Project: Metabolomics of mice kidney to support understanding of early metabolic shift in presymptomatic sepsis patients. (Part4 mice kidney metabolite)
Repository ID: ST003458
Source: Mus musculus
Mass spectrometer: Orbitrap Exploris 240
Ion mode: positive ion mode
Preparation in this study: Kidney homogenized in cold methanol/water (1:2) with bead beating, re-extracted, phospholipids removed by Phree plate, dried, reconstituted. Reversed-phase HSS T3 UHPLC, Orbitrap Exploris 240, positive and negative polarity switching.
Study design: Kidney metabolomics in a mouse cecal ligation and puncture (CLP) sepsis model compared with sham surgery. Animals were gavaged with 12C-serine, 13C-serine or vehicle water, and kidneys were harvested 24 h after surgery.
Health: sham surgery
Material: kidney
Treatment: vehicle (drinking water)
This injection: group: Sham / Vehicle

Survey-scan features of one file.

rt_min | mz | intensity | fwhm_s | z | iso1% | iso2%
9.21 | 837.799 | 2.0e5 | 5 | - | - | -
9.21 | 683.295 | 1.9e5 | 7 | - | - | -
9.23 | 273.185 | 1.4e6 | 3 | - | - | -
9.23 | 789.372 | 6.3e5 | 7 | - | - | -
9.23 | 834.626 | 4.3e5 | 12 | - | - | -
9.23 | 790.867 | 3.5e5 | 6 | - | - | -
9.23 | 792.255 | 3.2e5 | 5 | - | - | -
9.23 | 785.479 | 3.0e5 | 3 | - | - | -
9.23 | 187.126 | 1.9e5 | 24 | - | - | -
9.24 | 746.404 | 1.4e6 | 12 | - | - | -
9.24 | 886.353 | 1.4e6 | 8 | - | - | -
9.24 | 746.352 | 1.2e6 | 14 | - | - | -
9.24 | 746.827 | 1.0e6 | 7 | 1 | 55 | 37
9.24 | 788.261 | 8.3e5 | 10 | - | - | -
9.24 | 945.378 | 7.8e5 | 7 | - | - | -
9.24 | 709.085 | 6.1e5 | 11 | 2 | 98 | -
9.24 | 749.295 | 5.7e5 | 7 | - | - | -
9.24 | 790.977 | 5.2e5 | 10 | - | - | -
9.24 | 710.334 | 4.2e5 | 10 | - | - | -
9.24 | 790.813 | 4.2e5 | 7 | - | - | -
9.24 | 713.132 | 4.1e5 | 2 | - | - | -
9.24 | 676.554 | 3.2e5 | 4 | - | - | -
9.24 | 887.978 | 2.7e5 | 6 | - | - | -
9.24 | 660.309 | 2.5e5 | 86 | - | - | -
9.24 | 118.979 | 2.1e5 | 82 | - | - | -
9.25 | 788.205 | 1.4e6 | 10 | - | - | -
9.25 | 886.417 | 1.3e6 | 7 | - | - | -
9.25 | 834.569 | 9.5e5 | 3 | - | - | -
9.25 | 747.773 | 9.4e5 | 3 | 1 | 60 | 56
9.25 | 710.485 | 5.6e5 | 3 | - | - | -
9.25 | 886.103 | 5.4e5 | 12 | 2 | 103 | -
9.25 | 749.665 | 5.4e5 | 12 | - | - | -
9.25 | 791.089 | 5.2e5 | 8 | - | - | -
9.25 | 833.980 | 5.0e5 | 6 | - | - | -
9.25 | 708.983 | 4.8e5 | 5 | - | - | -
9.25 | 675.367 | 4.7e5 | 5 | 3 | 156 | -
9.25 | 676.700 | 4.1e5 | 5 | - | - | -
9.25 | 887.729 | 4.0e5 | 10 | - | - | -
9.25 | 837.389 | 4.0e5 | 11 | - | - | -
9.25 | 710.584 | 3.8e5 | 10 | - | - | -
9.25 | 714.628 | 3.3e5 | 5 | - | - | -
9.25 | 946.578 | 3.3e5 | 8 | 3 | 150 | -
9.25 | 708.584 | 3.2e5 | 7 | - | - | -
9.25 | 834.743 | 3.1e5 | 7 | - | - | -
9.25 | 946.844 | 2.7e5 | 10 | - | - | -
9.26 | 834.512 | 1.6e6 | 4 | - | - | -
9.26 | 787.816 | 1.5e6 | 10 | 3 | 158 | -
9.26 | 709.536 | 1.3e6 | 4 | 1 | 44 | 28
9.26 | 394.280 | 1.2e6 | 5 | - | - | -
9.26 | 746.774 | 1.1e6 | 12 | - | - | -
9.26 | 788.316 | 7.2e5 | 10 | 1 | 80 | -
9.26 | 675.748 | 5.6e5 | 8 | - | - | -
9.26 | 837.271 | 5.5e5 | 7 | - | - | -
9.26 | 712.031 | 4.7e5 | 7 | - | - | -
9.26 | 746.245 | 4.3e5 | 8 | - | - | -
9.26 | 837.329 | 4.3e5 | 8 | - | - | -
9.26 | 749.611 | 4.2e5 | 7 | - | - | -
9.26 | 745.561 | 4.1e5 | 9 | - | - | -
9.26 | 745.667 | 3.6e5 | 12 | - | - | -
9.26 | 946.710 | 3.2e5 | 8 | - | - | -
9.26 | 886.039 | 3.1e5 | 5 | - | - | -
9.26 | 790.206 | 3.0e5 | 11 | 3 | 124 | -
9.26 | 675.796 | 2.9e5 | 9 | - | - | -
9.26 | 889.846 | 2.6e5 | 4 | - | - | -
9.26 | 713.832 | 2.2e5 | 8 | - | - | -
9.27 | 834.452 | 1.5e6 | 10 | 1 | 34 | -
9.27 | 292.248 | 1.3e6 | 4 | - | - | -
9.27 | 787.760 | 1.3e6 | 7 | 3 | 155 | -
9.27 | 487.231 | 1.2e6 | 4 | - | - | -
9.27 | 465.249 | 1.2e6 | 3 | - | - | -
9.27 | 675.557 | 9.5e5 | 5 | - | - | -
9.27 | 886.542 | 9.3e5 | 8 | 1 | 41 | -
9.27 | 746.879 | 9.0e5 | 4 | - | - | -
9.27 | 835.625 | 8.3e5 | 8 | 1 | 36 | -
9.27 | 789.092 | 8.0e5 | 8 | - | - | -
9.27 | 747.878 | 7.8e5 | 6 | - | - | -
9.27 | 886.166 | 7.5e5 | 9 | - | - | -
9.27 | 749.401 | 7.1e5 | 7 | - | - | -
9.27 | 945.309 | 6.9e5 | 12 | - | - | -
9.27 | 835.743 | 6.6e5 | 8 | - | - | -
9.27 | 363.311 | 5.8e5 | 4 | - | - | -
9.27 | 749.453 | 5.8e5 | 9 | - | - | -
9.27 | 579.405 | 5.7e5 | 3 | - | - | -
9.27 | 789.259 | 5.4e5 | 15 | - | - | -
9.27 | 745.827 | 5.1e5 | 11 | - | - | -
9.27 | 109.101 | 4.8e5 | 5 | - | - | -
9.27 | 415.210 | 4.7e5 | 5 | - | - | -
9.27 | 385.293 | 4.5e5 | 3 | - | - | -
9.27 | 713.080 | 4.4e5 | 8 | - | - | -
9.27 | 95.085 | 4.2e5 | 5 | - | - | -
9.27 | 791.312 | 4.2e5 | 9 | - | - | -
9.27 | 887.917 | 4.2e5 | 7 | - | - | -
9.27 | 747.930 | 4.1e5 | 10 | - | - | -
9.27 | 301.218 | 4.0e5 | 3 | - | - | -
9.27 | 201.185 | 4.0e5 | 3 | - | - | -
9.27 | 889.722 | 3.8e5 | 12 | - | - | -
9.27 | 323.200 | 3.8e5 | 3 | - | - | -
9.27 | 887.604 | 3.5e5 | 6 | - | - | -
9.27 | 503.206 | 3.4e5 | 4 | - | - | -
9.27 | 786.981 | 3.3e5 | 6 | - | - | -
